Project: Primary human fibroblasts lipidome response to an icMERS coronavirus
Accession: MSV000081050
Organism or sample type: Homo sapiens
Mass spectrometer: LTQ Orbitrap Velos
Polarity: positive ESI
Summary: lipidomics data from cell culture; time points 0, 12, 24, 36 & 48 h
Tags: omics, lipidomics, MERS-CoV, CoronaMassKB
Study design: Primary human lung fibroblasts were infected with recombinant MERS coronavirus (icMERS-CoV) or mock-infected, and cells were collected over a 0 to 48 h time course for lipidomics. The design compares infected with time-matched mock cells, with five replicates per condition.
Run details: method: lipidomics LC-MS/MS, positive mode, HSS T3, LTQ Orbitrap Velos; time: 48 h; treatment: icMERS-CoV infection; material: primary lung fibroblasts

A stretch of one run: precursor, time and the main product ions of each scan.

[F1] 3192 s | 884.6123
797.6413	100
262.0094	70
866.8419	52
825.9870	40
824.6882	34
283.1945	30
852.9440	23
838.9426	22
848.5525	20
799.6948	19
567.7649	19
184.0327	19
663.3927	17
768.7792	17
821.7597	15
802.3976	15
604.7679	14
574.4439	14
725.6875	13
867.7336	13
372.4215	12
246.0408	11
723.8010	11
186.0007	11
761.5430	10
348.3487	10
780.7725	10
603.8571	10

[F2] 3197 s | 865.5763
680.6877	100
806.8392	17
807.7899	14
679.7676	12
805.7668	7
605.6562	6
847.9463	6
778.6650	5
725.8723	4
780.7350	3

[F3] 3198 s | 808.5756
183.9924	100
184.9867	18
749.6409	11
186.1066	6
726.8347	3

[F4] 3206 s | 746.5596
183.9663	100
362.2191	29
184.9758	24
385.2404	10
186.0495	7
605.5906	7
728.5955	7
687.5825	6
622.6277	5
339.3250	3

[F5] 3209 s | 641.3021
624.2457	100
267.2401	58
340.0333	27
622.8210	6
249.2419	5

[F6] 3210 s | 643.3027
626.3452	100
267.2151	49
625.7160	35
342.0085	18
268.2341	18
269.1976	16
341.1857	13
359.3091	13
340.0424	13
624.4151	7
285.2675	7
191.1838	4

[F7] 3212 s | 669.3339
146.9818	100
523.4721	42
545.4537	25
95.0852	8
544.4981	6
109.1007	4
211.2055	4
283.2634	3

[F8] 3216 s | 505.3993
487.5016	100
488.5416	19
477.6626	14
469.5418	12
445.4874	12
473.3885	9
486.5087	9
253.0784	8
447.4590	7
449.3405	6
462.4503	6
371.3480	6
459.4089	5
351.3139	5
497.0318	5
496.0020	5
489.5973	4
395.4516	4
280.3402	4
441.4428	4
387.3835	4
243.2761	4
424.4686	3
282.1515	3
461.3586	3
363.8740	3
431.3145	3
275.2272	3

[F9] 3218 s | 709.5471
184.0733	100
185.0768	35
186.0777	30
124.9996	7
187.0811	4

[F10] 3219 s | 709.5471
184.0613	100
185.0150	39
186.0033	22

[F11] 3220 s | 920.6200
861.8383	100
835.7462	97
903.7252	90
885.4382	78
706.6604	75
735.9548	72
766.7161	54
605.6120	51
628.4661	51
860.7946	48
778.6522	45
904.3469	44
862.7913	44
891.6571	44
732.8370	43
311.3452	41
901.9575	40
504.5231	39
675.7774	38
656.6197	38
629.9271	36
545.6610	35
784.7269	34
220.0378	32
611.7739	30
353.3217	29
836.7917	29
902.9525	28

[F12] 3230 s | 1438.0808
184.0732	100
124.9996	12
185.0767	10
98.9838	5

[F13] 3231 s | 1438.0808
732.6169	100
706.6625	68
915.6917	29
705.8209	23
746.6329	13
916.7054	12
733.6323	11
720.6704	9
1379.1016	5
889.6998	4

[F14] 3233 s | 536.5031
518.6266	100
519.2967	42
503.1657	21
520.3143	13
504.2733	8
281.1685	6
298.9484	4

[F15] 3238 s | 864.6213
733.6569	100
679.6342	63
732.6398	17
806.6882	16

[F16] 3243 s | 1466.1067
733.6494	100
732.6678	64
734.6288	51
747.6543	14
746.6672	8
748.6388	7
916.7313	6
1407.1031	5
915.7615	4
917.7015	4

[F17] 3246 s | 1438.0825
733.6356	100
707.6384	87
706.6838	82
732.6434	81
734.6530	25
916.7188	17
708.6252	15
747.6602	14
721.6381	12
746.6568	12
720.6345	12
917.7124	10
915.6832	9
705.9538	9
1380.1202	7
890.6978	6
1381.1984	4
748.6613	3
889.7296	3

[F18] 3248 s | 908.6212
850.6395	100
849.0587	90
728.5994	78
706.8453	73
849.6791	70
429.8361	65
388.1364	55
627.3517	51
355.1891	49
821.6110	48
656.3271	46
490.4863	44
826.6792	43
469.6893	43
659.9116	40
695.5311	39
466.3163	38
813.5128	37
810.7576	36
480.5242	36
863.0672	35
746.7964	33
791.7306	32
726.7348	32
578.6838	30
878.2811	30
476.7078	30
872.7670	30

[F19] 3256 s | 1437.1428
732.6141	100
915.6843	94
705.6815	57
916.6804	20
733.6030	15
704.6946	13
746.6444	11
703.7515	7
706.6103	4
917.7244	4
734.6586	4
730.6315	4
731.7919	3
747.7021	3
719.6768	3

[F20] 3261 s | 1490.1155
758.7183	100
732.6653	91
746.7068	14
772.7465	13
1431.1545	6
941.6881	6
915.6929	5
757.8663	4

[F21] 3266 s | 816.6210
631.6812	100
184.0245	12
675.6400	12
758.6686	10
630.7899	8
718.5923	6
757.6404	5
629.7596	5
798.8658	4

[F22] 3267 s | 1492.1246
184.0733	100
185.0768	14
124.9997	13
98.9839	5
186.0777	4

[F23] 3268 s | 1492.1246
759.6774	100
733.6589	87
732.6602	63
758.6575	62
760.6820	53
734.6315	42
773.6515	15
747.6885	13
1433.1348	10
746.6476	10
774.6943	8
772.6579	8
748.6871	6
942.7194	6
916.7085	5
917.7249	4
943.7449	4

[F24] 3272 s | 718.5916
184.0193	100
577.6265	28
184.9677	10
700.7051	8
576.6255	7
699.6744	4

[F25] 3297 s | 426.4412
408.4987	100
409.3976	89
384.4217	21
143.0187	12
380.3701	10
301.3430	9
348.3054	9
327.2852	8
381.1563	8
185.2075	8
366.4249	8
97.0366	7
352.3752	7
315.1538	7
262.2178	6
282.3357	6
306.3072	5
198.2471	5
371.4224	5
239.1768	5
410.4234	5
164.8806	5
233.1059	5
356.4380	5
112.9569	5
385.2441	4
342.3390	4
156.2028	4

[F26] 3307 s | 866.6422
681.7168	100
808.7093	93
807.7198	16
683.6072	12
184.0079	10
848.9224	6
725.8049	6
781.9534	5
684.5310	3
735.7837	3
734.8729	3

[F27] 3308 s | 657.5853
373.3892	100
341.3195	51
299.3046	46
639.6920	37
205.2161	20
145.0566	13
317.3819	12
583.6302	12
267.2396	11
243.1868	10
366.2223	10
337.3911	9
599.5707	9
325.2718	8
358.3459	7
159.0665	7
640.6665	7
601.6994	7
219.2157	7
233.2881	6
187.1369	5
621.6816	5
355.3728	5
261.0573	5
565.7737	5
247.1529	5
201.1856	5
203.2396	5

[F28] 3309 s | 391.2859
148.9332	100
279.1080	97
113.0311	25
166.9425	21
261.0144	16
373.4470	7

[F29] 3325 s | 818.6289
633.7076	100
759.5377	62
677.6832	50
184.0307	39
638.8627	21
631.7752	17
632.8044	16
635.6301	16
760.7697	16
720.7346	8
656.8138	6
676.7567	5
800.9658	4
781.7158	3

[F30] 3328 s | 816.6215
631.6223	100
675.5747	33
758.7171	11
183.9768	8
757.5688	3

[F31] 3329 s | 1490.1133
758.6500	100
732.6437	93
772.6678	14
746.6666	12
941.6891	6
1431.1830	5
915.6792	5

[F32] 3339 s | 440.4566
422.4870	100
423.4869	74
405.4220	14
382.1383	11
431.2128	8
394.7848	8
432.1824	8
231.2539	6
376.4561	6
282.1683	4
424.1711	4
305.2661	3

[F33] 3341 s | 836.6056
184.0359	100
185.0574	26
651.7158	14
186.0088	8
754.6891	7
262.0460	7
749.7230	5

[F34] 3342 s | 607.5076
551.4283	100
279.2900	25
495.4305	10
266.2786	4
589.6268	4
265.2664	4

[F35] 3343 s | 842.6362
657.6631	100
701.6404	64
784.6279	11
783.4771	9
656.6856	8
184.0049	7

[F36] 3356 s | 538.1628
417.0352	100
283.0486	97
301.0594	89
149.0450	89
281.0514	83
299.0620	73
282.0518	38
300.0624	34
346.9743	28
151.0416	24
343.0159	20
361.0263	18
221.0846	17
416.0373	15
147.0658	15
223.0654	14
167.0555	14
415.0367	14
328.9634	13
344.9766	12
150.0439	10
345.9772	9
359.0287	9
341.0179	8
505.1058	7
225.0576	7
239.0952	6
360.0293	6

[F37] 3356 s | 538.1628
521.2402	100
505.2358	44
520.3971	32
504.4150	11
283.0905	10
281.1118	9
282.1168	6
301.1195	4
299.1363	4

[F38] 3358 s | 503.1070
149.0449	100
281.0512	77
299.0619	71
415.0369	50
344.9767	45
221.0844	24
326.9660	22
341.0178	19
147.0657	18
359.0286	18
167.0555	16
239.0951	8
264.2687	4

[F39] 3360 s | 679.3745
323.3504	100
662.4563	73
322.0708	43
661.6285	21
305.3456	18
184.0609	4

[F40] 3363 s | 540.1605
283.0483	100
301.0590	90
419.0323	76
149.0448	59
151.0414	45
285.0455	43
303.0562	32
284.0489	31
302.0588	31
417.0352	30
282.0517	27
281.0511	27
299.0617	23
300.0618	23
418.0347	21
346.9739	18
150.0439	18
348.9709	17
363.0235	13
361.0255	12
167.0555	12
223.0793	11
347.9739	11
345.0128	11
343.0156	11
225.0601	10
147.0657	9
328.9626	9

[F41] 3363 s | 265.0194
247.2044	100
132.0806	66
133.1322	57
134.0380	37
220.1505	37
149.1773	31
109.8568	24
255.0699	24
125.0842	16
123.0527	14
165.0571	11
109.0431	10
81.1169	10
121.0246	10
101.0275	9
167.1150	8
195.0859	7
153.0969	7

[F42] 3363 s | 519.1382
281.0511	100
299.0617	90
149.0447	87
344.9764	37
326.9643	20
221.0845	17
147.0654	15
167.0555	12
341.0172	10
225.0428	10
359.0273	10
239.0950	6
415.0339	5
283.0332	5
223.0642	4

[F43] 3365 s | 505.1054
149.0448	100
417.0349	53
283.0482	51
301.0591	43
299.0619	40
281.0512	40
346.9737	40
151.0415	28
328.9634	19
147.0656	19
361.0262	18
282.0515	17
300.0619	16
221.0843	16
343.0150	15
344.9770	14
167.0556	13
150.0439	12
345.9776	11
223.0811	8
415.0345	7
239.0947	6
416.0378	6
326.9660	5
241.0922	5
359.0281	4
222.0861	4
342.0179	4

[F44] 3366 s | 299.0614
283.2589	100
281.2115	54
282.3195	47
235.1872	39
187.1892	30
271.3313	23
253.3036	21
196.8611	18
183.1373	18
169.1639	17
181.0572	10
256.2144	10
199.1371	9
129.0730	9
209.1867	7

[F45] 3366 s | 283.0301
265.2453	100
267.0321	21
219.2795	10
206.1769	10
143.0398	8
133.0224	8
255.0933	7
157.0857	7
266.1775	6
268.1669	5
177.1627	5
139.1288	4
269.1909	4
109.9534	4

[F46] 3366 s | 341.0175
325.0100	100
326.0543	54
323.4013	7
285.2816	5
212.1303	4
247.2473	4

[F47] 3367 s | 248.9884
132.1173	100
118.1342	35
239.1362	16
231.2660	14
161.1382	11
176.1290	9
221.1849	8
207.0455	4
208.1641	4

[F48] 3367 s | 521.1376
264.2684	100
265.2717	22
282.2790	18
252.2686	12
502.4973	4
283.2825	4

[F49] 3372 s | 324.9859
324.9864	100
265.9880	2
264.9891	2
223.9791	1
222.9759	1
309.9612	1

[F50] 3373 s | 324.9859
307.3313	100
265.1747	47
306.3488	27
264.1157	16
137.1635	14
154.1394	13
268.2883	12
308.2004	11
269.2650	11
205.1277	11
242.2955	10
94.9976	9
235.1917	9
241.2110	6
157.0659	6
266.1071	6
123.0885	5
240.2902	5
169.0259	5
183.1281	5
168.1716	5
81.0516	5
293.2707	5
239.1919	5
226.2771	5
253.3029	4
261.2719	4
151.1912	4

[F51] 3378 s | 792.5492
651.6135	100
607.6359	16
184.0010	11
606.6928	5
